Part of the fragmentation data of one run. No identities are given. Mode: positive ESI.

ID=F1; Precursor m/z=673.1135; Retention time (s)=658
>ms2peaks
* 117.0884:5
* 380.2443:4
* 389.2439:5
* 417.2583:4
* 446.2785:3
* 447.2816:4
* 463.2840:4
* 475.2958:3
* 505.3274:4
* 521.3231:4
* 563.3629:3
* 621.4083:4
* 637.4055:4
* 673.1124:100
END

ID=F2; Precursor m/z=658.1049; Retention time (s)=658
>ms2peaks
* 117.0881:4
* 175.1290:4
* 389.2468:5
* 419.2561:4
* 438.2776:3
* 447.2844:7
* 453.2889:4
* 477.2966:5
* 505.3286:3
* 563.3723:5
* 593.3701:4
* 621.4091:4
* 651.4233:4
* 658.1030:100
END

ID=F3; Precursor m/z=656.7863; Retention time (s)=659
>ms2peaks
* 117.0911:56
* 175.1295:77
* 389.2432:70
* 395.2480:56
* 409.2637:78
* 419.2570:85
* 424.2672:78
* 447.2866:85
* 453.2841:59
* 477.2946:100
* 505.3228:80
* 593.3796:59
* 621.4158:58
* 651.4194:83
END

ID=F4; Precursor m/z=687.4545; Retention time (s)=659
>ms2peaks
* 99.0793:7
* 117.0902:5
* 190.8991:17
* 380.2304:5
* 389.2476:7
* 410.2526:7
* 439.2767:5
* 447.2904:5
* 468.2883:6
* 505.3303:6
* 507.3126:5
* 526.3290:6
* 621.4038:5
* 687.4547:100
END

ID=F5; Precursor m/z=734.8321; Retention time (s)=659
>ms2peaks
* 99.0787:63
* 108.0846:51
* 117.0894:100
* 151.0820:47
* 157.1198:71
* 175.1299:100
* 381.2276:52
* 389.2434:55
* 447.2871:63
* 490.3042:53
* 621.4133:54
* 679.4532:56
* 731.4840:57
* 731.8148:54
END

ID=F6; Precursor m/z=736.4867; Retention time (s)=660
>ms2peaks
* 99.0787:5
* 117.0883:7
* 133.0841:4
* 157.1189:3
* 409.2612:3
* 425.2570:4
* 433.2698:3
* 447.2826:4
* 454.2734:4
* 505.3297:4
* 563.3720:4
* 579.3710:4
* 621.4087:4
* 736.4832:100
END

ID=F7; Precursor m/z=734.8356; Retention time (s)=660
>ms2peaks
* 99.0786:40
* 117.0889:100
* 133.0834:53
* 157.1193:81
* 175.1271:45
* 389.2455:55
* 438.2794:38
* 447.2881:66
* 563.3635:44
* 679.4468:38
* 731.1390:54
* 731.4774:53
* 731.8200:34
* 732.1393:40
END

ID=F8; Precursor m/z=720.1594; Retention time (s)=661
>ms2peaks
* 99.0774:84
* 115.0746:71
* 117.0896:78
* 175.1285:100
* 233.1718:61
* 388.2384:68
* 447.2898:74
* 463.2794:52
* 621.4097:73
* 651.4163:55
* 679.4507:51
* 716.8024:55
* 717.1385:74
* 717.4782:50
END

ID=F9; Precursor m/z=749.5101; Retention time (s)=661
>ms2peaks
* 87.0427:42
* 99.0776:36
* 117.0884:61
* 133.0827:36
* 175.1301:38
* 349.1782:47
* 389.2150:41
* 447.2753:56
* 505.3203:53
* 534.3348:41
* 563.3629:51
* 679.4459:58
* 745.8449:100
* 746.1703:72
END

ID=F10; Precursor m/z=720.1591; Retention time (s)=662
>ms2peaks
* 115.0731:46
* 117.0888:100
* 157.1187:36
* 175.1302:59
* 233.1703:43
* 438.2789:33
* 447.2900:49
* 461.2789:40
* 496.3177:31
* 505.3309:56
* 525.3398:36
* 563.3641:35
* 621.4125:46
* 679.4491:37
END

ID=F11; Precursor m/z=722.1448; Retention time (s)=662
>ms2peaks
* 117.0892:17
* 175.1290:7
* 380.2431:6
* 389.2434:6
* 403.2416:6
* 424.2661:6
* 438.2798:7
* 439.2737:7
* 447.2874:8
* 463.2821:6
* 505.3287:6
* 667.4149:6
* 679.4481:7
* 722.1462:100
END

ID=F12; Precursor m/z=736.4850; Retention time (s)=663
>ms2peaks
* 117.0891:5
* 157.1007:4
* 175.1292:4
* 186.1198:5
* 389.2455:7
* 409.2604:5
* 438.2809:5
* 447.2883:7
* 454.2765:5
* 505.3237:5
* 563.3693:6
* 621.4116:6
* 679.4506:5
* 736.4857:100
END

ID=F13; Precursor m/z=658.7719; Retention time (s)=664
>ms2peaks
* 117.0879:5
* 313.1951:7
* 389.2408:7
* 395.2461:7
* 409.2624:6
* 419.2587:6
* 438.2832:8
* 447.2864:6
* 482.3118:7
* 511.3255:6
* 535.3403:5
* 563.3712:6
* 651.4182:6
* 658.7723:100
END

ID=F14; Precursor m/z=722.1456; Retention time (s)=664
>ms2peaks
* 99.0802:6
* 117.0897:8
* 389.2474:7
* 403.2422:6
* 409.2611:7
* 438.2800:7
* 447.2858:7
* 461.2791:7
* 491.3090:6
* 505.3247:7
* 548.3495:6
* 563.3724:6
* 621.4053:6
* 722.1448:100
END

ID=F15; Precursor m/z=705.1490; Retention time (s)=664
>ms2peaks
* 99.0794:51
* 117.0897:60
* 157.1192:34
* 175.1287:33
* 389.2467:42
* 410.2494:50
* 439.2725:43
* 447.2835:50
* 505.3294:38
* 563.3690:40
* 702.1304:100
* 702.4601:36
* 702.7957:45
* 703.1332:39
END

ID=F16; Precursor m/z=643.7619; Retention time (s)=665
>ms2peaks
* 117.0887:5
* 375.2246:5
* 431.2711:4
* 438.2828:4
* 447.2866:6
* 460.2928:5
* 467.3046:3
* 489.3186:3
* 505.3300:5
* 549.3543:3
* 563.3655:3
* 607.3920:5
* 621.4068:4
* 643.7626:100
END

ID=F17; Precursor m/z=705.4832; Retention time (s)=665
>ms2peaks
* 117.0893:100
* 157.1183:48
* 175.1292:84
* 375.2286:42
* 380.2440:49
* 409.2655:44
* 433.2719:47
* 439.2698:51
* 447.2909:51
* 468.2871:44
* 497.3112:46
* 563.3652:51
* 702.1298:60
* 702.4632:65
END

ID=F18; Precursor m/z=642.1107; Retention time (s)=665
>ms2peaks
* 117.0876:81
* 313.1912:58
* 380.2384:57
* 389.2471:85
* 402.2557:85
* 431.2745:75
* 433.2669:85
* 447.2841:79
* 460.2985:75
* 491.3082:93
* 505.3286:70
* 549.3511:66
* 563.3624:74
* 621.4090:100
END

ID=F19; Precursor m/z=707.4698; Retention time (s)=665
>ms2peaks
* 117.0877:6
* 157.1175:4
* 380.2386:5
* 389.2429:6
* 405.2365:4
* 429.2755:4
* 439.2740:7
* 447.2842:6
* 460.2962:4
* 467.3024:5
* 468.2936:5
* 621.4103:4
* 679.4565:4
* 707.4699:100
END

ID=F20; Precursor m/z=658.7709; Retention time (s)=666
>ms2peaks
* 117.0889:8
* 175.1270:5
* 313.1983:5
* 389.2490:6
* 395.2463:6
* 409.2594:6
* 424.2638:6
* 447.2854:10
* 482.3103:9
* 505.3216:5
* 511.3319:5
* 563.3720:7
* 621.4075:6
* 658.7720:100
END

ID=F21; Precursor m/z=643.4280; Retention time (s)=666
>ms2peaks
* 99.0792:3
* 117.0902:5
* 389.2464:3
* 402.2529:4
* 431.2713:6
* 433.2697:5
* 447.2831:5
* 489.3141:3
* 491.3087:5
* 505.3298:7
* 563.3677:4
* 607.3936:4
* 621.4163:4
* 643.4269:100
END

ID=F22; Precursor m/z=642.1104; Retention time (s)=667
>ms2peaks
* 375.2283:79
* 380.2484:67
* 389.2437:70
* 402.2541:62
* 433.2734:60
* 447.2863:100
* 460.2921:58
* 489.3164:51
* 491.3128:61
* 505.3282:66
* 549.3516:51
* 563.3548:55
* 607.3988:59
* 621.4050:61
END

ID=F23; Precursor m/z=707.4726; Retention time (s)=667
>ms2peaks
* 117.0887:6
* 175.1301:4
* 381.2313:8
* 410.2508:5
* 439.2731:5
* 447.2824:7
* 449.2661:4
* 496.3245:4
* 497.3112:7
* 505.3266:6
* 555.3542:4
* 563.3690:7
* 621.4094:4
* 707.4692:100
END

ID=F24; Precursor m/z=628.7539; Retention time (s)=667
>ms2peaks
* 117.0885:5
* 158.9616:6
* 175.1319:5
* 313.1961:5
* 380.2407:5
* 389.2430:8
* 409.2624:7
* 438.2831:8
* 447.2841:8
* 467.2997:5
* 505.3240:6
* 563.3699:7
* 621.4072:7
* 628.7530:100
END

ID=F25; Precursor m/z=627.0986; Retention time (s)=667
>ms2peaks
* 117.0892:73
* 175.1297:31
* 313.1938:50
* 389.2442:43
* 409.2614:40
* 438.2772:54
* 447.2842:100
* 467.3024:40
* 496.3220:43
* 505.3273:65
* 563.3660:47
* 621.4087:47
* 624.0197:46
* 624.4056:32
END

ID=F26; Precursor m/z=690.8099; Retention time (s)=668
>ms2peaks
* 99.0785:56
* 117.0885:71
* 175.1284:61
* 190.8974:100
* 405.2396:48
* 447.2785:49
* 463.2869:46
* 505.3240:57
* 563.3700:66
* 621.4080:50
* 637.4022:54
* 679.4473:52
* 687.4550:46
* 687.7839:45
END

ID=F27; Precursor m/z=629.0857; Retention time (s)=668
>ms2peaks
* 158.9607:3
* 175.1300:3
* 313.1922:4
* 380.2426:4
* 389.2512:6
* 409.2635:5
* 409.7629:3
* 438.2805:5
* 447.2863:8
* 467.2981:3
* 505.3257:6
* 563.3726:8
* 621.4119:7
* 629.0864:100
END

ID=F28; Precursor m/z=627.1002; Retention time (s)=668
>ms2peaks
* 117.0884:48
* 175.1286:42
* 313.1982:46
* 331.2017:45
* 389.2483:79
* 409.2617:89
* 438.2834:76
* 438.7822:50
* 447.2854:99
* 505.3236:100
* 563.3614:77
* 564.3743:46
* 621.4042:91
* 624.0225:77
END

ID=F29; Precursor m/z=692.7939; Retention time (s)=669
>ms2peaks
* 117.0873:5
* 175.1287:7
* 190.8988:8
* 380.2387:6
* 395.2469:6
* 405.2365:5
* 446.2809:5
* 447.2831:8
* 453.2827:5
* 467.8039:5
* 505.3287:5
* 563.3679:5
* 679.4464:9
* 692.7960:100
END

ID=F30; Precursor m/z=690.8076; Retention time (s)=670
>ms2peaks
* 117.0894:98
* 186.1205:64
* 190.8985:68
* 389.2452:58
* 405.2405:56
* 438.2850:54
* 447.2831:81
* 475.2988:82
* 504.3187:57
* 505.3262:80
* 533.3381:52
* 563.3663:100
* 621.4146:62
* 679.4509:66
END

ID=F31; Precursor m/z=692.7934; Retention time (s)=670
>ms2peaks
* 190.8987:7
* 380.2406:5
* 389.2397:4
* 405.2404:5
* 409.2610:4
* 417.2559:6
* 446.2787:7
* 447.2842:9
* 475.2974:7
* 505.3263:4
* 563.3663:4
* 621.4069:4
* 679.4445:7
* 692.7946:100
END

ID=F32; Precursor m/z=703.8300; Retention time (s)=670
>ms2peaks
* 117.0891:100
* 175.1277:68
* 333.1791:73
* 371.2285:68
* 380.2335:68
* 389.2466:87
* 409.2585:62
* 410.2494:65
* 447.2813:96
* 505.3249:71
* 563.3642:70
* 621.4103:66
* 679.4529:80
* 701.7961:61
END

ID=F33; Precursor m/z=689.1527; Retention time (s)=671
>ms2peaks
* 117.0885:100
* 175.1262:61
* 190.8994:78
* 388.2352:70
* 417.2567:72
* 447.2856:77
* 463.2766:61
* 505.3277:94
* 521.3192:51
* 533.3425:56
* 621.4068:56
* 637.3962:52
* 679.4546:77
* 687.4559:69
END

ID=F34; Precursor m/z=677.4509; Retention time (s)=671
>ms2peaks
* 117.0879:8
* 157.1164:5
* 175.1282:6
* 361.2161:5
* 395.2471:4
* 447.2879:7
* 453.2767:4
* 467.3055:4
* 505.3213:6
* 563.3723:6
* 651.4223:4
* 675.1866:7
* 675.4432:8
* 677.4489:100
END

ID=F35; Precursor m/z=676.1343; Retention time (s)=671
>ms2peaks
* 87.0425:66
* 115.0724:82
* 117.0884:79
* 175.1286:100
* 186.1198:83
* 361.2198:78
* 419.2534:91
* 424.2645:85
* 447.2832:86
* 453.2866:67
* 477.2980:68
* 563.3685:66
* 621.3981:83
* 673.4537:93
END

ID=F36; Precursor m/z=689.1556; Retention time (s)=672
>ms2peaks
* 99.0776:73
* 175.1296:82
* 389.2450:79
* 405.2415:81
* 417.2538:76
* 438.2811:77
* 447.2830:100
* 467.2994:72
* 504.3210:73
* 505.3301:76
* 521.3230:75
* 563.3643:82
* 621.4141:77
* 679.4513:84
END

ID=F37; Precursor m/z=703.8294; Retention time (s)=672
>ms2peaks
* 117.0884:100
* 175.1291:80
* 389.2449:83
* 409.2608:69
* 410.2519:65
* 447.2864:66
* 449.2616:75
* 468.2936:98
* 497.3192:65
* 505.3244:86
* 563.3715:59
* 621.4070:65
* 701.4569:72
* 701.7940:73
END

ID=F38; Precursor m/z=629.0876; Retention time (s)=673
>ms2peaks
* 117.0892:3
* 313.1943:3
* 351.2198:3
* 380.2413:3
* 389.2431:6
* 409.2642:4
* 438.2807:6
* 447.2872:7
* 467.3043:4
* 496.3250:3
* 505.3282:7
* 563.3701:5
* 621.4070:7
* 629.0865:100
END

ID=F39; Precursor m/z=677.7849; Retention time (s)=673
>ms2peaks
* 117.0878:3
* 389.2444:3
* 409.2625:3
* 409.7600:3
* 419.2585:4
* 424.2692:3
* 438.7827:3
* 447.2847:5
* 453.2870:4
* 477.2957:4
* 511.3254:3
* 535.3373:3
* 675.1895:3
* 677.7851:100
END

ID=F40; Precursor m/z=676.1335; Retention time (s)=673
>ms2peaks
* 117.0891:88
* 175.1298:75
* 351.2185:47
* 389.2423:60
* 419.2545:70
* 424.2622:75
* 447.2875:100
* 467.3008:47
* 477.2987:53
* 505.3272:76
* 563.3651:48
* 621.4096:57
* 651.4253:50
* 673.1172:56
END

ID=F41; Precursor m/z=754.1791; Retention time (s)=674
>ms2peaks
* 99.0792:50
* 115.0727:72
* 117.0883:98
* 133.0840:43
* 175.1293:44
* 233.1695:61
* 313.1977:61
* 490.3105:43
* 519.3116:40
* 707.1314:48
* 739.4722:42
* 750.8311:82
* 751.1603:75
* 751.4935:100
END

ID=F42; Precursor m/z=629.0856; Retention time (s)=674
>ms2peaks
* 117.0880:3
* 175.1306:3
* 313.1922:3
* 380.2399:4
* 389.2444:7
* 409.2606:4
* 438.2780:4
* 447.2863:8
* 467.3059:3
* 496.3231:4
* 505.3249:6
* 563.3699:5
* 621.4083:7
* 629.0864:100
END

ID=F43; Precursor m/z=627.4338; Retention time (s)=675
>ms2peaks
* 117.0889:59
* 175.1292:53
* 313.1936:33
* 389.2433:100
* 409.2610:48
* 438.2812:64
* 438.7845:33
* 447.2839:83
* 467.3027:37
* 496.3211:35
* 505.3273:91
* 525.3441:34
* 563.3685:85
* 621.4092:47
END

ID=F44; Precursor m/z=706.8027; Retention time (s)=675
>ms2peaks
* 117.0880:9
* 313.1951:4
* 380.2412:5
* 409.2590:5
* 410.2515:5
* 438.2781:5
* 439.2712:6
* 447.2905:7
* 507.3096:7
* 526.3331:6
* 563.3661:6
* 621.4068:6
* 681.4363:9
* 706.8022:100
END

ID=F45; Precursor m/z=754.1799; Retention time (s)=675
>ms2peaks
* 87.0392:60
* 99.0791:78
* 115.0741:88
* 117.0889:100
* 133.0818:60
* 157.1201:85
* 175.1279:54
* 403.2510:63
* 467.3029:77
* 505.3190:51
* 711.4415:50
* 750.4863:64
* 750.8242:50
* 751.1613:70
END

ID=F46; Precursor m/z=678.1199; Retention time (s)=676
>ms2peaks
* 117.0883:6
* 389.2431:5
* 395.2466:7
* 409.2575:5
* 419.2567:7
* 424.2704:5
* 438.2832:5
* 447.2870:8
* 453.2895:5
* 482.3061:5
* 505.3252:8
* 593.3855:5
* 621.4119:5
* 678.1193:100
END

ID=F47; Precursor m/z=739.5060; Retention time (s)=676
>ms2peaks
* 115.0747:47
* 117.0905:58
* 175.1299:100
* 186.1202:48
* 409.2631:50
* 438.2795:49
* 447.2833:57
* 563.3710:57
* 621.4140:51
* 692.4594:48
* 736.4839:91
* 736.8256:54
* 737.1592:52
* 737.4960:82
END

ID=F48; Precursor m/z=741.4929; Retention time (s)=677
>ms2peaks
* 115.0744:10
* 117.0875:15
* 157.1189:7
* 175.1295:8
* 186.1198:7
* 409.2563:11
* 447.2839:9
* 467.2999:12
* 525.3465:6
* 563.3676:11
* 621.4098:8
* 679.4553:9
* 737.4877:8
* 741.4913:100
END

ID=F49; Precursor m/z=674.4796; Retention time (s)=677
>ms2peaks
* 117.0880:65
* 186.1202:66
* 366.2274:64
* 389.2477:97
* 419.2573:79
* 424.2652:81
* 447.2882:72
* 453.2834:100
* 505.3266:99
* 511.3331:78
* 535.3350:70
* 563.3663:96
* 621.4103:89
* 651.4220:83
END

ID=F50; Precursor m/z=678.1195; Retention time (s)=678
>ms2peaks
* 117.0895:7
* 175.1303:5
* 380.2410:5
* 389.2437:9
* 409.2649:5
* 419.2556:6
* 424.2688:7
* 438.2822:5
* 447.2857:6
* 453.2865:6
* 505.3264:6
* 621.4067:7
* 651.4173:6
* 678.1189:100
END

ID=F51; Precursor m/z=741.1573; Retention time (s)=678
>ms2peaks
* 117.0885:10
* 175.1284:7
* 186.1216:5
* 233.1699:5
* 389.2485:6
* 438.2819:5
* 447.2874:5
* 467.3055:4
* 505.3257:7
* 525.3413:5
* 679.4517:5
* 737.4880:7
* 738.4926:4
* 741.1598:100
END

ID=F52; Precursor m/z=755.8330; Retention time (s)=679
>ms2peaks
* 117.0882:6
* 133.0813:4
* 175.1279:5
* 389.2441:4
* 425.2549:6
* 447.2849:4
* 461.2834:5
* 467.2987:4
* 483.2991:4
* 505.3281:6
* 512.3177:5
* 679.4442:4
* 737.4913:5
* 755.8319:100
END

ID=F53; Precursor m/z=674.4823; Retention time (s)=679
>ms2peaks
* 117.0881:52
* 157.1192:50
* 175.1277:44
* 395.2479:45
* 424.2666:45
* 447.2874:100
* 453.2806:52
* 453.7966:46
* 477.2896:49
* 505.3306:56
* 563.3622:68
* 593.3835:56
* 621.4162:57
* 651.4226:68
END

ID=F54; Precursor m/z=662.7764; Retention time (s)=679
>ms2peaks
* 158.9608:5
* 373.2285:5
* 389.2469:5
* 409.2608:6
* 431.2763:7
* 433.2673:5
* 447.2878:8
* 460.2930:7
* 491.3132:5
* 505.3308:5
* 549.3577:5
* 563.3621:5
* 621.4067:7
* 662.7744:100
END

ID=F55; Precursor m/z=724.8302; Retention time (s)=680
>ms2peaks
* 117.0879:73
* 175.1299:49
* 410.2558:44
* 447.2859:47
* 467.3009:40
* 477.2994:39
* 505.3277:56
* 677.4496:52
* 679.4494:38
* 709.4659:39
* 721.4745:100
* 721.8163:100
* 722.1478:74
* 722.4955:46
END

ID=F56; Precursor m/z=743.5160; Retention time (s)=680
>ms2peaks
* 117.0886:6
* 175.1310:3
* 389.2477:5
* 409.2611:3
* 447.2848:3
* 467.3000:4
* 505.3286:3
* 621.4095:4
* 679.4464:3
* 737.4920:4
* 740.8232:83
* 741.1578:100
* 741.4923:71
* 741.8268:37
END

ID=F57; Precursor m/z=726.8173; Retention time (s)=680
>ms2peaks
* 99.0794:6
* 117.0886:5
* 395.2444:5
* 439.2673:5
* 447.2862:6
* 453.2838:5
* 460.2862:4
* 497.3197:4
* 525.3366:4
* 526.3347:4
* 621.4050:3
* 679.4437:5
* 709.4614:4
* 726.8176:100
END

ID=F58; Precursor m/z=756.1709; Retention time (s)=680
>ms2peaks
* 117.0889:6
* 157.1200:5
* 175.1292:6
* 177.1092:5
* 389.2414:7
* 425.2523:5
* 438.2849:5
* 447.2806:7
* 454.2757:7
* 483.3045:6
* 505.3243:5
* 679.4509:7
* 737.4908:8
* 756.1675:100
END

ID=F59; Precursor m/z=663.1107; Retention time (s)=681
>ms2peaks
* 117.0887:6
* 389.2457:3
* 409.2606:3
* 431.2751:5
* 431.7784:3
* 433.2678:5
* 447.2897:4
* 460.2960:4
* 491.3142:4
* 505.3303:4
* 549.3528:4
* 563.3644:4
* 607.3982:3
* 663.1098:100
END

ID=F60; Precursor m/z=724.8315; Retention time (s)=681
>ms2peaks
* 99.0788:37
* 115.0726:48
* 117.0892:100
* 157.1194:46
* 175.1291:47
* 410.2510:51
* 446.2777:45
* 447.2854:43
* 475.3026:43
* 497.3194:36
* 505.3250:47
* 621.4111:53
* 721.4738:39
* 721.8041:44
END

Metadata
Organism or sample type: Rattus norvegicus
Acquired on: impact
Sample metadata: method: C18 reversed-phase UHPLC, positive mode, Bruker maXis Impact; material: cecal content
Tags: GNPS, Metabolomics
